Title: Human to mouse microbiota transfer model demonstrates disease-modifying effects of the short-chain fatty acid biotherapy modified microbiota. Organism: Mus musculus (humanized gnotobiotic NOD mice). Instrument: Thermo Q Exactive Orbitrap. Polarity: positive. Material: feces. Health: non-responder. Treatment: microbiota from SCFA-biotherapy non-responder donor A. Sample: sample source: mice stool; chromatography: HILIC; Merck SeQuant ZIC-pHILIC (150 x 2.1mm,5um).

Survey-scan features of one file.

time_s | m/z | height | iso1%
567 | 241.155 | 1.3e6 | -
567 | 217.138 | 1.2e6 | -
568 | 252.123 | 4.3e6 | -
568 | 334.093 | 3.4e6 | -
568 | 247.082 | 2.5e6 | -
568 | 100.076 | 2.4e6 | -
568 | 321.157 | 1.3e6 | -
568 | 427.171 | 1.2e6 | -
569 | 295.128 | 4.5e6 | -
569 | 347.158 | 2.1e6 | -
569 | 367.150 | 1.9e6 | -
569 | 266.114 | 1.7e6 | -
569 | 412.162 | 1.7e6 | -
569 | 388.181 | 1.7e6 | -
569 | 110.060 | 1.4e6 | -
570 | 224.103 | 4.2e6 | -
570 | 229.155 | 3.6e6 | -
570 | 245.150 | 3.2e6 | -
570 | 180.066 | 2.3e6 | -
570 | 416.155 | 2.0e6 | -
570 | 396.191 | 1.5e6 | -
570 | 291.087 | 1.3e6 | -
570 | 251.140 | 1.3e6 | -
570 | 225.087 | 1.3e6 | -
570 | 189.077 | 1.2e6 | -
570 | 312.193 | 1.2e6 | -
571 | 152.071 | 5.4e6 | -
571 | 288.125 | 3.4e6 | -
571 | 383.182 | 1.9e6 | -
571 | 169.050 | 1.7e6 | -
571 | 126.066 | 1.5e6 | -
571 | 162.113 | 1.2e6 | -
571 | 248.165 | 1.2e6 | -
572 | 390.187 | 1.9e6 | -
572 | 233.066 | 1.2e6 | -
573 | 394.162 | 2.4e6 | -
573 | 282.154 | 1.6e6 | -
573 | 249.086 | 1.4e6 | -
573 | 300.107 | 1.2e6 | -
573 | 264.110 | 6.3e6 | -
573 | 112.040 | 4.0e6 | -
573 | 268.155 | 1.5e6 | -
573 | 233.113 | 1.3e6 | -
574 | 250.129 | 3.4e6 | -
574 | 236.103 | 2.3e6 | -
574 | 315.106 | 1.3e6 | -
575 | 235.109 | 1.8e6 | -
575 | 481.303 | 1.6e6 | -
575 | 381.179 | 1.5e6 | -
575 | 374.207 | 1.4e6 | -
575 | 404.155 | 1.3e6 | -
575 | 167.082 | 1.2e6 | -
576 | 213.124 | 6.3e6 | -
576 | 309.145 | 5.4e6 | 34
576 | 114.066 | 5.4e6 | -
576 | 254.124 | 4.2e6 | -
576 | 224.114 | 3.5e6 | -
576 | 345.166 | 2.3e6 | -
576 | 431.216 | 1.9e6 | -
576 | 355.186 | 1.8e6 | -
576 | 229.069 | 1.8e6 | -
576 | 320.197 | 1.7e6 | -
576 | 292.166 | 1.5e6 | -
576 | 210.124 | 1.5e6 | -
576 | 374.144 | 1.4e6 | -
576 | 225.098 | 1.2e6 | -
576 | 114.055 | 1.2e6 | -
577 | 153.066 | 1.2e6 | -
577 | 304.103 | 1.2e6 | -
578 | 294.181 | 5.5e6 | -
578 | 205.119 | 5.3e6 | -
578 | 403.256 | 2.8e6 | -
578 | 189.088 | 2.1e6 | -
578 | 385.140 | 1.8e6 | -
578 | 207.087 | 1.7e6 | -
578 | 229.144 | 1.5e6 | -
578 | 247.154 | 1.2e6 | -
579 | 236.114 | 3.4e6 | -
579 | 348.193 | 2.2e6 | -
579 | 166.050 | 1.7e6 | -
580 | 436.184 | 2.9e6 | 37
580 | 170.093 | 1.5e6 | -
580 | 338.143 | 1.4e6 | -
580 | 186.040 | 1.4e6 | -
580 | 100.039 | 1.2e6 | -
580 | 269.162 | 1.2e6 | -
581 | 144.066 | 5.2e6 | -
582 | 238.083 | 5.3e6 | -
582 | 212.104 | 2.6e6 | -
582 | 241.102 | 1.3e6 | -
583 | 219.106 | 1.6e6 | -
583 | 263.114 | 1.4e6 | -
583 | 235.072 | 1.4e6 | -
583 | 178.108 | 1.2e6 | -
583 | 328.158 | 1.4e6 | -
583 | 361.139 | 1.2e6 | -
583 | 181.098 | 1.2e6 | -
584 | 264.145 | 3.8e6 | -
584 | 250.108 | 3.0e6 | -
584 | 238.071 | 2.6e6 | -
584 | 371.144 | 2.4e6 | -
584 | 505.263 | 1.5e6 | -
584 | 329.171 | 1.5e6 | -
584 | 231.098 | 1.4e6 | -
584 | 322.113 | 1.4e6 | -
585 | 144.102 | 4.2e6 | -
585 | 217.072 | 2.9e6 | -
585 | 203.103 | 2.6e6 | -
585 | 370.163 | 2.1e6 | -
585 | 134.081 | 1.7e6 | -
585 | 191.111 | 1.5e6 | -
585 | 173.093 | 1.3e6 | -
585 | 278.065 | 1.2e6 | -
586 | 336.129 | 1.3e6 | -
587 | 344.184 | 3.5e6 | -
587 | 279.171 | 2.6e6 | -
587 | 379.150 | 1.2e6 | -
588 | 183.077 | 2.9e6 | -
588 | 460.314 | 2.0e6 | -
588 | 168.077 | 1.7e6 | -
588 | 191.103 | 1.2e6 | -
589 | 292.140 | 6.0e6 | -
589 | 128.071 | 3.6e6 | -
589 | 202.072 | 2.0e6 | -
589 | 364.160 | 1.6e6 | -
589 | 377.136 | 1.5e6 | -
589 | 245.077 | 1.4e6 | -
589 | 171.066 | 1.4e6 | -
589 | 359.182 | 1.2e6 | -
590 | 154.098 | 5.7e6 | -
590 | 253.094 | 5.2e6 | -
590 | 239.103 | 4.5e6 | -
590 | 607.282 | 2.2e6 | -
590 | 113.035 | 1.7e6 | -
590 | 501.341 | 1.7e6 | -
591 | 423.261 | 1.7e6 | -
591 | 298.149 | 1.3e6 | -
591 | 233.093 | 1.3e6 | -
592 | 154.087 | 5.4e6 | -
592 | 237.160 | 2.1e6 | -
592 | 161.093 | 1.6e6 | -
593 | 392.183 | 3.0e6 | -
593 | 357.166 | 1.6e6 | -
593 | 316.101 | 1.3e6 | -
593 | 299.160 | 1.9e6 | -
593 | 558.307 | 1.6e6 | -
593 | 160.074 | 1.3e6 | -
593 | 334.149 | 1.2e6 | -
593 | 444.187 | 1.2e6 | -
594 | 206.139 | 1.5e6 | -
594 | 410.157 | 1.4e6 | -
594 | 590.857 | 1.4e6 | -
595 | 305.171 | 5.1e6 | -
595 | 276.109 | 3.7e6 | -
595 | 167.038 | 3.1e6 | -
595 | 341.135 | 1.6e6 | -
595 | 363.156 | 1.5e6 | -
595 | 302.157 | 1.2e6 | -
596 | 410.131 | 4.5e6 | 29
596 | 208.083 | 3.7e6 | -
596 | 378.119 | 2.2e6 | -
596 | 259.081 | 2.2e6 | -
596 | 270.110 | 2.1e6 | -
596 | 401.202 | 1.3e6 | -
597 | 277.117 | 3.8e6 | -
597 | 207.080 | 3.3e6 | -
597 | 414.139 | 2.9e6 | -
597 | 129.105 | 2.6e6 | -
597 | 126.066 | 2.2e6 | -
597 | 362.182 | 2.0e6 | -
597 | 148.112 | 1.9e6 | -
597 | 321.145 | 1.8e6 | -
597 | 209.129 | 1.7e6 | -
598 | 294.120 | 3.2e6 | -
598 | 369.165 | 2.1e6 | -
599 | 274.129 | 5.3e6 | -
599 | 167.082 | 2.5e6 | -
600 | 175.123 | 4.4e6 | -
600 | 201.096 | 3.3e6 | -
600 | 426.224 | 2.7e6 | -
600 | 381.166 | 2.6e6 | 38
600 | 247.155 | 1.6e6 | -
600 | 415.173 | 1.5e6 | -
601 | 206.067 | 2.5e6 | -
601 | 229.144 | 2.4e6 | -
601 | 257.151 | 1.8e6 | -
601 | 421.307 | 1.4e6 | -
602 | 190.098 | 3.8e6 | -
602 | 198.113 | 2.8e6 | -
602 | 238.128 | 2.5e6 | -
602 | 211.134 | 1.5e6 | -
603 | 332.171 | 2.3e6 | -
603 | 370.150 | 1.8e6 | -
603 | 129.055 | 1.6e6 | -
603 | 318.154 | 1.2e6 | -
603 | 219.114 | 1.2e6 | -
603 | 329.133 | 2.9e6 | -
603 | 239.140 | 2.8e6 | -
603 | 377.222 | 1.8e6 | -
604 | 541.340 | 2.8e6 | -
